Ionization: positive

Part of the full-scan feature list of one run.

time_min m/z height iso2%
0.12 186.956 2.5e1 -
0.14 117.930 1.9e1 -
0.15 143.955 2.1e1 -
0.20 145.930 3.3e1 -
0.25 143.957 2.4e1 -
0.25 186.952 2.5e1 -
0.29 142.957 1.2e1 -
0.30 159.966 1.3e1 -
0.32 135.945 1.2e1 -
0.36 186.947 1.9e1 -
0.39 112.956 1.2e1 -
0.39 182.971 1.1e1 -
0.41 139.965 1.5e1 -
0.54 186.952 2.5e1 -
0.55 128.948 3.9e1 -
0.55 258.876 1.4e1 -
0.56 130.964 3.8e1 -
0.60 158.957 7.5e1 -
0.61 145.928 2.6e1 -
0.62 145.924 1.7e1 -
0.63 117.932 2.0e1 -
0.64 142.964 1.4e1 -
0.65 143.957 2.1e1 -
0.70 100.022 4.9e1 -
0.70 132.997 3.2e1 -
0.70 540.868 2.0e1 -
0.70 885.797 1.9e1 -
0.71 498.903 7.2e1 -
0.71 556.853 7.2e1 -
0.71 756.835 7.0e1 -
0.71 755.842 6.8e1 -
0.71 443.861 6.0e1 -
0.71 529.856 5.5e1 -
0.71 256.936 5.2e1 -
0.71 100.024 4.9e1 -
0.71 752.841 4.9e1 -
0.71 298.934 4.7e1 -
0.71 683.819 4.4e1 -
0.71 813.820 3.2e1 -
0.71 866.807 3.0e1 -
0.71 149.947 2.2e1 -
0.72 452.890 7.5e1 -
0.72 441.874 7.4e1 -
0.72 614.855 7.1e1 -
0.72 701.788 6.7e1 -
0.72 582.884 5.6e1 -
0.72 675.807 5.2e1 -
0.72 869.797 5.1e1 -
0.72 327.890 5.1e1 -
0.72 499.891 4.8e1 -
0.72 481.851 4.6e1 -
0.72 446.816 4.6e1 -
0.72 367.866 3.4e1 -
0.72 475.771 3.1e1 -
0.72 232.926 2.9e1 -
0.72 606.843 2.8e1 -
0.72 110.260 2.6e1 -
0.72 336.920 2.5e1 -
0.72 569.838 2.2e1 -
0.72 216.908 2.0e1 -
0.72 710.779 1.3e1 -
0.72 968.783 1.2e1 -
0.73 557.841 7.6e1 -
0.73 702.788 7.2e1 -
0.73 496.899 7.0e1 -
0.73 416.858 6.3e1 -
0.73 110.314 4.9e1 -
0.73 483.842 4.3e1 -
0.73 841.813 3.6e1 -
0.73 272.938 3.4e1 -
0.73 115.986 3.2e1 -
0.73 530.846 3.0e1 -
0.73 898.775 2.8e1 -
0.73 117.946 2.6e1 -
0.73 536.868 2.3e1 -
0.73 328.889 2.1e1 -
0.74 215.908 6.6e1 -
0.74 451.893 5.0e1 -
0.74 130.016 3.2e1 -
0.74 116.987 2.9e1 -
0.74 730.831 2.5e1 -
0.74 647.823 1.9e1 -
0.80 1012.459 5.9e1 -
0.84 484.703 6.7e1 -
0.84 336.944 4.5e1 -
0.85 608.776 4.9e1 -
0.85 472.856 5.7e1 -
0.86 203.047 5.8e1 -
0.86 177.060 4.1e1 -
0.87 222.983 4.3e1 -
0.87 118.083 2.6e1 -
0.88 277.031 2.7e1 -
0.92 382.881 5.7e1 -
0.92 115.038 4.3e1 -
0.92 258.109 3.3e1 -
0.93 666.170 7.6e1 -
0.93 322.083 7.1e1 -
0.93 146.089 6.9e1 -
0.93 136.060 6.9e1 -
0.93 696.208 6.0e1 -
0.93 448.152 5.9e1 -
0.93 134.045 5.3e1 -
0.93 204.085 4.3e1 -
0.93 133.055 3.4e1 -
0.93 106.048 2.0e1 -
0.94 1067.297 5.9e1 -
0.94 462.175 4.9e1 -
0.95 673.160 7.6e1 -
0.95 428.035 5.5e1 -
0.96 805.167 6.7e1 -
0.96 651.095 1.9e1 -
0.97 230.994 3.1e1 -
0.98 652.930 2.3e1 -
0.98 561.030 2.2e1 -
0.99 138.054 3.9e1 -
0.99 607.063 3.7e1 -
0.99 499.102 2.8e1 -
0.99 416.866 2.8e1 -
1.00 169.008 5.1e1 -
1.00 212.843 1.8e1 -
1.01 125.020 1.5e1 -
1.01 304.139 2.0e1 -
1.02 490.179 4.2e1 -
1.02 509.025 1.8e1 -
1.02 845.119 1.3e1 -
1.02 105.109 1.1e1 -
1.03 797.099 2.8e1 -
1.03 1240.159 1.8e1 -
1.03 874.044 1.6e1 -
1.04 184.071 1.6e1 -
1.05 275.993 3.8e1 -
1.05 463.064 3.6e1 -
1.05 738.139 2.7e1 -
1.06 384.084 3.6e1 -
1.06 995.026 1.5e1 -
1.06 233.980 1.2e1 -
1.07 335.059 2.3e1 -
1.07 486.033 1.9e1 -
1.08 264.023 3.1e1 -
1.08 613.128 1.2e1 -
1.09 396.030 3.5e1 -
1.11 397.027 2.3e1 -
1.12 118.082 3.0e1 -
1.13 293.005 1.1e1 -
1.14 189.033 2.3e1 -
1.14 368.002 1.7e1 -
1.17 531.065 2.2e1 -
1.18 139.035 2.4e1 -
1.19 134.040 2.0e1 -
1.19 113.962 1.5e1 -
1.20 138.052 2.0e1 -
1.21 397.026 1.2e1 -
1.22 113.959 1.2e1 -
1.23 276.114 5.3e1 -
1.23 362.993 5.9e1 -
1.24 451.981 1.2e1 -
1.25 147.071 2.6e1 -
1.25 215.016 1.7e1 -
1.25 133.051 1.2e1 -
1.26 383.076 4.2e1 -
1.28 128.949 1.9e1 -
1.28 268.940 1.2e1 -
1.29 189.036 1.7e1 -
1.29 113.963 1.6e1 -
1.29 158.958 1.3e1 -
1.29 145.047 1.2e1 -
1.31 514.124 1.9e1 -
1.32 115.039 3.4e1 -
1.33 356.146 5.1e1 -
1.34 136.058 6.5e1 -
1.34 152.058 4.2e1 -
1.34 124.038 4.0e1 -
1.34 148.059 3.8e1 -
1.35 393.972 5.9e1 -
1.35 438.974 3.3e1 -
1.36 215.011 2.9e1 -
1.36 391.969 2.0e1 -
1.37 263.950 2.2e1 -
1.37 201.956 1.7e1 -
1.37 287.973 1.6e1 -
1.38 175.024 2.2e1 -
1.38 407.985 1.3e1 -
1.39 263.011 5.4e1 -
1.40 419.955 2.7e1 -
1.41 229.148 1.1e1 -
1.42 127.038 1.2e1 -
1.43 115.036 1.8e1 -
1.45 104.052 4.3e1 -
1.45 143.028 3.9e1 -
1.45 244.986 2.4e1 -
1.45 461.954 2.1e1 -
1.46 113.963 2.0e1 -
1.46 130.966 1.4e1 -
1.47 141.954 2.6e1 -
1.47 320.133 1.3e1 -
1.49 449.962 6.5e1 -
1.49 263.955 2.4e1 -
1.49 228.047 2.3e1 -
1.49 544.058 1.9e1 -
1.50 222.060 5.6e1 -
1.51 450.974 7.6e1 -
1.51 227.012 6.6e1 -
1.51 113.022 6.3e1 -
1.51 125.022 6.3e1 -
1.51 405.973 4.3e1 -
1.51 175.022 3.4e1 -
1.51 462.976 3.3e1 -
1.51 442.967 3.0e1 -
1.51 695.893 1.2e1 -
1.51 445.962 1.8e1 -
1.52 141.016 6.2e1 -
1.52 348.065 3.8e1 -
1.52 277.028 3.2e1 -
1.52 170.008 2.0e1 -
1.53 148.058 3.5e1 -
1.53 263.951 3.1e1 -
1.53 451.981 2.5e1 -
1.53 189.034 2.1e1 -
1.53 431.943 1.8e1 -
1.53 420.967 1.5e1 -
1.54 442.975 2.7e1 -
1.54 247.127 1.7e1 -
1.54 682.899 1.6e1 -
1.54 435.975 1.6e1 -
1.54 118.083 1.3e1 -
1.54 419.026 1.2e1 -
1.55 111.007 7.3e1 -
1.55 409.010 5.9e1 -
1.55 279.030 1.1e1 -
1.56 230.987 6.8e1 -
1.56 111.004 6.7e1 -
1.56 215.012 6.1e1 -
1.56 201.953 2.9e1 -
1.56 189.119 1.6e1 -
1.56 157.009 7.4e1 -
1.56 230.984 7.1e1 -
1.56 147.026 4.8e1 -
1.56 193.034 1.6e1 -
1.57 189.037 1.8e1 -
1.58 337.088 4.8e1 -
1.58 287.968 2.4e1 -
1.59 248.033 3.4e1 -
1.61 130.968 1.7e1 -
1.62 158.957 3.0e1 -
1.64 229.149 3.7e1 -
1.66 228.966 2.1e1 -
1.67 568.132 1.7e1 -
1.67 104.103 1.7e1 -
1.69 128.946 2.4e1 -
1.69 127.039 1.2e1 -
1.70 275.984 1.4e1 -
1.71 673.162 5.1e1 -
1.71 544.111 2.2e1 -
1.73 158.956 3.3e1 -
1.73 568.109 1.8e1 -
1.73 674.175 1.3e1 -
1.75 170.079 3.6e1 -
1.76 167.055 1.6e1 -
1.76 143.955 1.3e1 -
1.77 169.013 1.6e1 -
1.77 160.105 1.4e1 -
1.78 157.007 1.6e1 -
1.78 277.058 1.3e1 -
1.78 121.062 6.9e1 -
1.78 124.047 6.8e1 -
1.79 292.132 2.9e1 -
1.79 556.125 2.9e1 -
1.79 646.148 1.6e1 -
1.80 330.050 7.0e1 -
1.80 538.113 5.6e1 -
1.80 148.056 1.8e1 -
1.80 699.065 1.3e1 -
1.80 284.557 1.2e1 -
1.82 141.955 5.0e1 -
1.83 141.958 4.5e1 -
1.83 333.125 2.8e1 -
1.84 113.033 5.8e1 -
1.84 205.028 2.3e1 -
1.84 104.106 1.2e1 -
1.84 115.038 1.2e1 -
1.86 420.177 1.9e1 -
1.86 360.996 1.3e1 -
1.87 217.947 2.5e1 -
1.88 241.152 5.6e1 -
1.88 119.046 5.4e1 -
1.88 538.125 4.6e1 -
1.88 486.097 1.9e1 -
1.88 213.115 1.7e1 -
1.88 535.192 1.4e1 -
1.89 666.060 6.9e1 -
1.89 298.564 5.6e1 -
1.89 275.012 3.5e1 -
1.89 275.565 3.2e1 -
1.89 213.976 3.0e1 -
1.89 169.008 2.7e1 -
1.89 289.966 7.3e1 -
1.89 269.158 6.6e1 -
1.89 219.129 3.9e1 -
1.89 189.956 3.8e1 -
1.89 152.056 2.6e1 -
1.89 290.127 1.5e1 -
1.89 124.042 1.3e1 -
1.90 113.962 3.4e1 -
1.90 247.124 3.4e1 -
1.90 159.023 2.5e1 -
1.92 170.041 5.6e1 -
1.93 169.012 5.9e1 -
1.94 205.029 2.5e1 -
1.96 260.156 5.9e1 -
1.98 643.160 1.2e1 -
1.99 206.101 1.5e1 -
2.00 219.133 4.3e1 -
2.00 130.965 2.4e1 -
2.00 165.053 1.6e1 -
2.02 233.142 5.2e1 -
2.02 128.948 3.3e1 -
2.06 284.091 4.8e1 -
2.06 478.215 2.7e1 -
2.06 186.073 2.5e1 -
2.06 136.064 1.4e1 -
2.09 141.955 3.3e1 -
2.09 322.081 1.5e1 -
2.10 186.954 2.1e1 -
2.11 171.022 1.5e1 -
2.13 153.018 1.4e1 -
2.16 112.954 1.6e1 -
2.16 123.038 1.6e1 -
2.17 113.963 4.2e1 -
2.17 230.147 2.7e1 -
2.17 186.950 1.3e1 -
2.20 221.092 3.3e1 -
2.20 481.088 3.2e1 -
2.21 568.126 4.9e1 -
2.21 128.949 4.2e1 -
2.22 120.082 1.1e1 -
2.23 113.960 4.4e1 -
2.26 335.128 6.5e1 -
2.26 163.091 1.4e1 -
2.27 306.038 3.0e1 -
2.27 151.095 2.2e1 -
2.27 351.098 4.5e1 -
2.30 140.046 1.8e1 -
2.31 538.117 4.5e1 -
2.31 347.183 2.1e1 -
2.31 141.053 1.9e1 -
2.33 286.137 4.2e1 -
2.33 206.044 1.4e1 -
2.34 283.125 6.9e1 -
2.34 166.081 2.0e1 -
2.35 139.028 1.8e1 -
2.36 111.018 1.7e1 -
2.38 158.000 1.4e1 -
2.41 128.945 3.7e1 -
2.41 171.031 2.3e1 -
2.43 305.116 5.9e1 -
2.43 321.092 3.6e1 -
2.43 186.953 2.5e1 -
2.43 121.083 1.6e1 -
2.45 141.957 4.1e1 -
2.46 138.052 2.1e1 -
2.47 130.964 4.2e1 -
2.48 443.149 4.3e1 -
2.49 434.163 4.4e1 -
2.49 186.957 2.4e1 -
2.49 113.960 4.3e1 -
2.49 114.967 1.4e1 -
2.49 158.004 1.3e1 -
2.50 338.098 3.6e1 -
2.50 304.146 2.0e1 -
2.50 116.069 1.4e1 -
2.52 247.963 2.1e1 -
2.53 376.156 1.7e1 -
2.54 180.082 1.3e1 -
2.55 103.052 6.8e1 -
2.55 107.046 3.1e1 -
2.55 120.777 1.8e1 -
2.56 452.160 5.1e1 -
2.59 128.951 3.8e1 -
2.59 195.119 3.2e1 -
2.60 137.056 5.1e1 -
2.60 344.078 4.5e1 -
2.60 452.167 4.3e1 -
2.60 745.356 4.8e1 -
2.60 157.994 1.2e1 -
2.62 369.094 2.1e1 -
2.63 130.964 4.7e1 -
2.65 155.031 7.6e1 -
2.66 261.044 5.1e1 -
2.66 137.020 4.8e1 -
2.66 132.101 1.6e1 -
2.66 145.936 1.5e1 -
2.66 203.133 6.6e1 -
2.67 182.078 1.4e1 -
2.68 141.959 3.2e1 -
2.69 391.207 1.7e1 -
2.71 242.096 7.5e1 -
2.71 186.952 2.1e1 -
2.71 304.181 1.5e1 -
2.71 184.089 1.3e1 -
2.73 111.017 1.4e1 -
